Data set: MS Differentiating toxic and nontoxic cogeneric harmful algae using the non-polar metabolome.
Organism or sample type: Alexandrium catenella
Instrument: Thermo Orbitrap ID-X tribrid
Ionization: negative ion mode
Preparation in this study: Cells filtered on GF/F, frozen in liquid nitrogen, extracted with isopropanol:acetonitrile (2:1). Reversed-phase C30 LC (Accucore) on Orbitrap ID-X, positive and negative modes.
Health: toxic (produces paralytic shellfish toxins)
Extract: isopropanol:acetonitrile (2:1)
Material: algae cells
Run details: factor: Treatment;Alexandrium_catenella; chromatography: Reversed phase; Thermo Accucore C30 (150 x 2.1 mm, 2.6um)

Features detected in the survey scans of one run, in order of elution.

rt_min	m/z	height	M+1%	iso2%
1.61	477.271	1.1e5	-	-
1.62	353.200	4.3e5	18	-
1.62	1068.704	1.4e5	45	-
1.62	291.008	1.2e5	-	-
1.62	419.051	8.4e4	-	-
1.62	221.155	8.2e4	-	-
1.63	332.998	9.0e4	-	-
1.64	1051.707	1.9e5	75	-
1.64	580.271	1.3e5	-	-
1.64	437.023	1.0e5	-	-
1.64	358.994	1.0e5	-	-
1.65	720.344	1.6e5	-	-
1.65	736.323	1.3e5	-	-
1.65	241.011	1.1e5	-	-
1.65	519.027	8.8e4	-	-
1.65	194.989	8.8e4	-	-
1.66	466.295	4.0e5	30	39
1.66	861.410	1.7e5	-	-
1.66	551.034	9.9e4	-	-
1.66	440.998	8.9e4	-	-
1.66	665.041	7.8e4	-	-
1.66	180.989	7.8e4	-	-
1.67	397.227	2.5e5	-	-
1.67	534.283	1.7e5	36	38
1.67	351.008	8.1e4	-	-
1.68	618.960	1.7e5	-	-
1.68	566.354	1.5e5	-	-
1.68	249.150	1.2e5	-	-
1.69	445.254	9.6e4	-	-
1.70	213.015	8.9e4	-	-
1.71	771.381	1.5e5	-	-
1.71	397.238	1.5e5	-	-
1.71	788.975	1.0e5	-	-
1.71	483.009	9.8e4	-	-
1.72	1144.680	2.6e5	74	28
1.72	612.330	1.4e5	47	-
1.72	441.253	1.4e5	-	-
1.72	413.270	1.3e5	-	-
1.72	537.308	1.0e5	-	-
1.72	1235.720	9.8e4	74	-
1.72	709.288	8.5e4	-	-
1.72	629.023	8.3e4	-	-
1.72	515.016	7.8e4	-	-
1.73	652.303	2.0e5	29	-
1.73	357.207	1.4e5	-	-
1.73	721.347	8.7e4	-	-
1.73	1729.099	8.7e4	-	-
1.74	573.283	2.0e5	38	36
1.74	355.285	1.3e5	-	-
1.74	337.184	7.9e4	-	-
1.75	234.150	4.4e5	-	-
1.75	697.290	1.4e5	42	-
1.75	751.406	1.3e5	55	-
1.75	308.998	1.2e5	-	-
1.75	863.499	1.2e5	59	-
1.75	369.301	9.4e4	-	-
1.75	226.995	8.9e4	-	-
1.75	742.340	8.6e4	-	-
1.75	559.312	1.8e5	38	-
1.75	608.243	8.4e4	-	-
1.75	485.280	8.3e4	-	-
1.75	485.005	8.1e4	-	-
1.76	666.386	3.9e5	36	-
1.76	577.301	3.4e5	38	-
1.76	713.951	1.5e5	-	-
1.77	297.244	3.2e5	-	-
1.77	250.145	3.2e5	-	-
1.77	393.172	1.4e5	-	-
1.78	197.808	1.6e5	-	-
1.79	691.349	3.3e5	49	-
1.79	195.811	9.2e4	-	-
1.79	858.437	8.8e4	-	-
1.80	805.326	2.3e5	52	-
1.80	200.859	2.0e5	-	-
1.80	469.030	1.2e5	-	-
1.80	1053.510	1.2e5	70	-
1.80	168.836	1.1e5	-	-
1.80	172.830	1.1e5	-	-
1.80	520.350	1.1e5	-	-
1.81	170.833	1.7e5	-	-
1.81	481.258	1.5e5	27	-
1.81	250.995	1.2e5	-	-
1.81	212.911	9.5e4	-	-
1.82	656.401	2.8e5	40	-
1.82	731.365	9.9e4	-	-
1.82	741.260	9.9e4	-	-
1.82	619.019	8.6e4	-	-
1.83	383.259	2.4e5	29	-
1.83	571.288	1.4e5	-	-
1.84	564.375	3.4e5	30	-
1.84	608.380	2.1e5	36	-
1.84	576.375	1.4e5	-	-
1.84	367.285	1.1e5	-	-
1.84	909.449	8.9e4	63	-
1.84	671.200	8.0e4	64	-
1.84	743.257	7.8e4	-	-
1.85	507.274	2.5e5	-	-
1.86	353.212	2.2e5	26	-
1.86	602.352	1.6e5	-	-
1.86	857.433	1.2e5	-	-
1.86	784.994	1.2e5	-	-
1.86	441.265	9.9e4	-	-
1.86	608.266	8.2e4	-	-
1.87	898.972	2.4e5	23	-
1.87	861.434	2.4e5	41	-
1.87	519.274	1.3e5	-	-
1.87	156.981	8.5e4	-	-
1.87	637.372	8.2e4	-	-
1.87	351.008	8.1e4	-	-
1.88	1023.732	1.1e5	-	-
1.88	439.286	9.7e4	-	-
1.88	826.460	1.2e5	42	-
1.88	524.337	1.1e5	-	-
1.89	536.372	3.5e5	-	-
1.89	419.302	1.3e5	-	-
1.89	756.433	1.0e5	-	-
1.89	645.220	8.4e4	-	-
1.89	862.413	8.2e4	-	-
1.90	609.328	2.8e5	39	-
1.90	1263.360	1.1e5	-	-
1.91	159.975	2.0e5	-	-
1.91	1264.363	1.5e5	52	-
1.91	889.442	1.1e5	73	-
1.91	629.225	1.0e5	-	-
1.91	1049.533	8.8e4	-	-
1.91	653.301	8.6e4	-	-
1.91	638.321	8.3e4	-	-
1.91	244.986	8.1e4	-	-
1.92	427.286	3.4e5	26	-
1.92	367.231	2.0e5	-	-
1.92	783.162	1.8e5	66	-
1.92	264.161	1.7e5	-	-
1.92	299.099	1.5e5	-	-
1.92	699.357	1.1e5	44	-
1.92	401.142	9.0e4	-	-
1.92	397.238	8.2e4	-	-
1.93	963.386	4.6e5	83	-
1.93	737.172	3.2e5	53	-
1.93	659.155	1.6e5	-	-
1.93	1293.371	1.4e5	107	55
1.93	407.187	1.3e5	-	-
1.93	1247.365	1.3e5	-	-
1.93	743.346	1.2e5	-	-
1.93	681.419	1.1e5	-	-
1.93	455.244	1.0e5	-	-
1.93	891.457	1.0e5	71	-
1.93	473.005	9.8e4	-	-
1.93	741.350	9.6e4	-	-
1.93	439.125	9.2e4	-	-
1.94	1248.368	1.7e5	-	-
1.94	353.215	1.5e5	-	-
1.94	707.435	9.4e4	-	-
1.94	349.205	9.0e4	-	-
1.94	823.442	8.8e4	-	-
1.94	403.139	8.8e4	-	-
1.95	536.345	4.6e5	27	-
1.95	672.185	4.0e5	27	-
1.95	897.372	3.1e5	60	23
1.95	969.556	2.2e5	82	-
1.95	383.223	1.7e5	-	-
1.95	483.274	1.5e5	-	-
1.95	747.409	1.1e5	-	-
1.95	581.300	8.2e4	-	-
1.96	1299.540	2.7e5	109	53
1.96	402.114	2.0e5	-	-
1.96	739.394	1.0e5	-	-
1.97	1158.552	3.8e5	76	-
1.98	425.327	1.8e5	24	-
1.98	299.259	1.0e5	-	-
1.98	474.333	8.6e4	-	-
1.99	828.567	3.8e5	52	-
1.99	588.375	1.9e5	-	-
2.00	544.290	2.6e5	32	-
2.00	1654.089	1.7e5	94	67
2.00	173.435	1.4e5	-	-
2.00	1513.099	1.4e5	115	76
2.00	430.297	9.6e4	-	-
2.00	699.381	4.7e5	44	-
2.00	369.243	4.0e5	25	-
2.00	1091.720	1.6e5	-	-
2.00	447.064	1.1e5	-	-
2.00	173.436	1.1e5	-	-
2.00	637.287	8.9e4	-	-
2.00	255.233	8.5e4	-	-
2.00	1480.903	7.9e4	-	-
2.01	429.286	2.2e5	27	-
2.01	659.401	1.9e5	33	-
2.01	648.344	1.6e5	-	-
2.01	1480.399	1.2e5	56	-
2.01	1235.217	8.5e4	176	-
2.01	1083.754	7.9e4	61	-
2.02	381.231	4.9e5	16	-
2.02	397.332	3.2e5	29	-
2.02	1305.710	2.8e5	80	-
2.02	417.211	1.6e5	-	-
2.02	771.396	1.5e5	59	-
2.02	1795.077	1.2e5	137	88
2.02	664.322	9.7e4	-	-
2.02	718.954	8.3e4	-	-
2.03	629.348	4.6e5	34	-
